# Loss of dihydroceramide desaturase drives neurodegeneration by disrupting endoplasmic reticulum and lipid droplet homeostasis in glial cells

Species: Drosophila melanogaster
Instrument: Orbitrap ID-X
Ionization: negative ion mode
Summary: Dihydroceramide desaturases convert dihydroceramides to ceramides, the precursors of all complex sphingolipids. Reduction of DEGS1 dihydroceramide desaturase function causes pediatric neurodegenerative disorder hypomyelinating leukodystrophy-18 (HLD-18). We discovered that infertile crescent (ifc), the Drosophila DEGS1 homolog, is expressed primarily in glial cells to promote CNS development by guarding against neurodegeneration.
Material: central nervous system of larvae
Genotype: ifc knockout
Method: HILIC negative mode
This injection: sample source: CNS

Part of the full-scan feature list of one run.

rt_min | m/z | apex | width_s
0.28 | 91.021 | 3.4e4 | 11
0.31 | 112.985 | 4.1e4 | 11
0.31 | 88.040 | 3.5e4 | 10
0.37 | 91.022 | 1.2e5 | 9
0.37 | 93.009 | 9.8e4 | 17
0.41 | 88.040 | 3.5e4 | 8
0.41 | 114.936 | 2.8e4 | 17
0.41 | 137.940 | 2.6e4 | 15
0.44 | 94.981 | 3.6e5 | 19
0.44 | 166.054 | 1.2e5 | 10
0.44 | 97.041 | 3.4e4 | 15
0.47 | 112.985 | 4.8e4 | 11
0.50 | 83.025 | 5.4e4 | 23
0.66 | 93.009 | 1.0e5 | 17
0.75 | 671.448 | 1.6e5 | 9
0.75 | 684.456 | 1.2e5 | 7
0.75 | 697.463 | 6.7e4 | 9
0.75 | 332.174 | 5.1e4 | 5
0.75 | 68.014 | 4.2e4 | 35
0.78 | 311.169 | 1.9e6 | 7
0.78 | 325.184 | 1.7e6 | 7
0.78 | 339.200 | 1.1e6 | 5
0.78 | 473.283 | 4.2e5 | 7
0.78 | 265.144 | 6.9e4 | 5
0.78 | 297.148 | 6.8e4 | 7
0.78 | 255.088 | 6.4e4 | 10
0.78 | 114.936 | 4.0e4 | 14
0.78 | 353.200 | 3.8e4 | 7
0.78 | 130.087 | 3.3e4 | 46
0.81 | 786.529 | 1.7e6 | 8
0.81 | 255.228 | 1.2e6 | 5
0.81 | 248.080 | 7.7e5 | 7
0.81 | 265.148 | 6.7e5 | 7
0.81 | 321.174 | 6.7e5 | 7
0.81 | 297.153 | 6.6e5 | 7
0.81 | 758.498 | 5.2e5 | 8
0.81 | 760.513 | 2.5e5 | 8
0.81 | 784.514 | 2.4e5 | 8
0.81 | 782.498 | 1.7e5 | 8
0.81 | 299.259 | 1.7e5 | 7
0.81 | 241.072 | 1.5e5 | 8
0.81 | 392.761 | 1.4e5 | 7
0.81 | 831.503 | 1.3e5 | 7
0.81 | 251.096 | 1.2e5 | 8
0.81 | 253.212 | 1.1e5 | 7
0.81 | 309.171 | 1.1e5 | 7
0.81 | 271.228 | 9.1e4 | 10
0.81 | 305.179 | 8.5e4 | 8
0.81 | 249.078 | 6.8e4 | 7
0.81 | 301.015 | 6.7e4 | 7
0.81 | 378.745 | 6.3e4 | 5
0.81 | 137.940 | 5.2e4 | 25
0.81 | 730.468 | 5.1e4 | 7
0.81 | 756.483 | 4.8e4 | 8
0.81 | 375.034 | 4.7e4 | 7
0.81 | 68.014 | 4.6e4 | 26
0.81 | 87.393 | 4.6e4 | 7
0.81 | 87.392 | 4.3e4 | 7
0.81 | 754.467 | 4.0e4 | 8
0.81 | 269.140 | 3.9e4 | 8
0.81 | 263.165 | 3.7e4 | 7
0.81 | 307.192 | 3.6e4 | 5
0.81 | 341.270 | 3.4e4 | 5
0.81 | 113.035 | 3.3e4 | 41
0.81 | 234.064 | 3.3e4 | 7
0.81 | 745.502 | 3.2e4 | 7
0.81 | 283.068 | 3.1e4 | 7
0.81 | 243.197 | 3.0e4 | 7
0.81 | 130.931 | 3.0e4 | 58
0.81 | 103.040 | 3.0e4 | 38
0.84 | 255.233 | 2.0e7 | 8
0.84 | 283.264 | 1.4e7 | 7
0.84 | 293.176 | 5.9e6 | 7
0.84 | 253.218 | 2.4e6 | 8
0.84 | 281.249 | 2.4e6 | 8
0.84 | 227.202 | 2.2e6 | 8
0.84 | 236.106 | 6.8e5 | 7
0.84 | 221.155 | 4.7e5 | 7
0.84 | 279.233 | 4.3e5 | 8
0.84 | 225.186 | 4.2e5 | 7
0.84 | 256.232 | 4.0e5 | 7
0.84 | 833.519 | 3.5e5 | 8
0.84 | 241.218 | 3.5e5 | 8
0.84 | 311.296 | 3.3e5 | 7
0.84 | 239.129 | 2.2e5 | 7
0.84 | 859.534 | 1.6e5 | 7
0.84 | 807.503 | 1.6e5 | 8
0.84 | 861.550 | 1.5e5 | 10
0.84 | 199.167 | 1.5e5 | 8
0.84 | 269.249 | 1.3e5 | 8
0.84 | 805.488 | 1.2e5 | 7
0.84 | 294.174 | 1.0e5 | 7
0.84 | 277.218 | 1.0e5 | 5
0.84 | 195.139 | 9.9e4 | 7
0.84 | 339.327 | 9.7e4 | 7
0.84 | 220.147 | 9.3e4 | 7
0.84 | 857.519 | 9.0e4 | 8
0.84 | 298.239 | 7.3e4 | 5
0.84 | 326.270 | 6.5e4 | 7
0.84 | 128.035 | 5.7e4 | 42
0.84 | 241.145 | 5.7e4 | 8
0.84 | 88.040 | 5.4e4 | 45
0.84 | 70.816 | 5.2e4 | 7
0.84 | 297.243 | 5.1e4 | 8
0.84 | 250.145 | 5.0e4 | 7
0.84 | 732.483 | 4.7e4 | 8
0.84 | 269.212 | 4.1e4 | 8
0.84 | 76.970 | 3.5e4 | 29
0.84 | 178.051 | 3.1e4 | 44
0.84 | 367.358 | 3.1e4 | 7
0.84 | 96.970 | 3.0e4 | 8
0.84 | 267.233 | 3.0e4 | 14
0.84 | 92.025 | 3.0e4 | 16
0.84 | 187.134 | 2.9e4 | 7
0.84 | 829.487 | 2.9e4 | 7
0.87 | 171.139 | 1.9e6 | 5
0.87 | 213.186 | 4.2e5 | 7
0.87 | 171.137 | 3.1e5 | 7
0.87 | 285.126 | 7.3e4 | 7
0.87 | 293.168 | 7.1e4 | 8
0.87 | 185.152 | 5.5e4 | 7
0.87 | 225.183 | 4.4e4 | 7
0.87 | 177.092 | 4.3e4 | 10
0.87 | 197.155 | 4.2e4 | 7
0.87 | 97.041 | 4.1e4 | 25
0.87 | 173.118 | 3.9e4 | 10
0.87 | 169.123 | 3.3e4 | 7
0.87 | 593.308 | 2.9e4 | 5
0.87 | 121.029 | 2.8e4 | 12
0.87 | 207.139 | 2.7e4 | 8
0.87 | 141.020 | 2.7e4 | 10
0.87 | 155.108 | 2.6e4 | 12
0.89 | 157.121 | 5.2e5 | 5
0.89 | 227.129 | 1.5e5 | 7
0.89 | 143.106 | 5.9e4 | 12
0.89 | 183.139 | 4.8e4 | 7
0.89 | 144.111 | 4.7e4 | 5
0.89 | 185.118 | 3.2e4 | 12
0.89 | 201.113 | 2.7e4 | 18
0.89 | 301.217 | 2.6e4 | 5
0.92 | 242.176 | 2.6e5 | 10
0.92 | 171.103 | 1.6e5 | 15
0.92 | 129.092 | 9.5e4 | 7
0.92 | 207.012 | 9.3e4 | 7
0.95 | 187.098 | 9.4e5 | 8
0.98 | 149.061 | 1.3e5 | 8
0.98 | 173.082 | 4.9e4 | 8
1.01 | 714.508 | 1.0e6 | 7
1.01 | 742.539 | 9.9e5 | 7
1.01 | 165.041 | 8.0e5 | 7
1.01 | 239.060 | 7.5e5 | 8
1.01 | 697.291 | 5.7e5 | 5
1.01 | 313.079 | 4.0e5 | 7
1.01 | 712.492 | 2.5e5 | 7
1.01 | 149.009 | 2.2e5 | 7
1.01 | 173.118 | 1.8e5 | 7
1.01 | 245.007 | 1.4e5 | 7
1.01 | 726.544 | 1.2e5 | 7
1.01 | 300.182 | 1.1e5 | 5
1.01 | 730.576 | 1.0e5 | 7
1.01 | 165.039 | 1.0e5 | 8
1.01 | 538.521 | 1.0e5 | 5
1.01 | 143.071 | 8.9e4 | 8
1.01 | 187.095 | 8.7e4 | 5
1.01 | 99.020 | 8.1e4 | 49
1.01 | 224.028 | 7.9e4 | 7
1.01 | 339.327 | 7.6e4 | 7
1.01 | 228.161 | 7.0e4 | 7
1.01 | 315.075 | 6.9e4 | 7
1.01 | 241.057 | 6.5e4 | 7
1.01 | 137.940 | 6.2e4 | 13
1.01 | 128.035 | 5.9e4 | 13
1.01 | 189.113 | 4.3e4 | 10
1.01 | 129.055 | 3.8e4 | 10
1.01 | 83.024 | 3.7e4 | 12
1.01 | 159.066 | 3.5e4 | 10
1.01 | 95.980 | 3.4e4 | 15
1.01 | 84.009 | 2.9e4 | 8
1.01 | 135.045 | 2.8e4 | 12
1.01 | 169.087 | 2.7e4 | 10
1.01 | 169.098 | 2.5e4 | 10
1.01 | 183.103 | 2.4e4 | 15
1.04 | 283.264 | 1.0e8 | 7
1.04 | 255.233 | 1.8e7 | 7
1.04 | 384.312 | 5.0e6 | 7
1.04 | 400.307 | 4.9e6 | 7
1.04 | 357.301 | 3.5e6 | 7
1.04 | 403.307 | 2.0e6 | 7
1.04 | 716.523 | 1.7e6 | 7
1.04 | 417.322 | 1.6e6 | 7
1.04 | 661.529 | 1.1e6 | 7
1.04 | 393.278 | 1.0e6 | 5
1.04 | 375.312 | 9.6e5 | 7
1.04 | 688.492 | 6.5e5 | 5
1.04 | 94.981 | 6.1e5 | 35
1.04 | 223.028 | 5.3e5 | 8
1.04 | 281.249 | 5.2e5 | 7
1.04 | 372.275 | 5.0e5 | 5
1.04 | 633.498 | 4.7e5 | 5
1.04 | 269.249 | 4.5e5 | 7
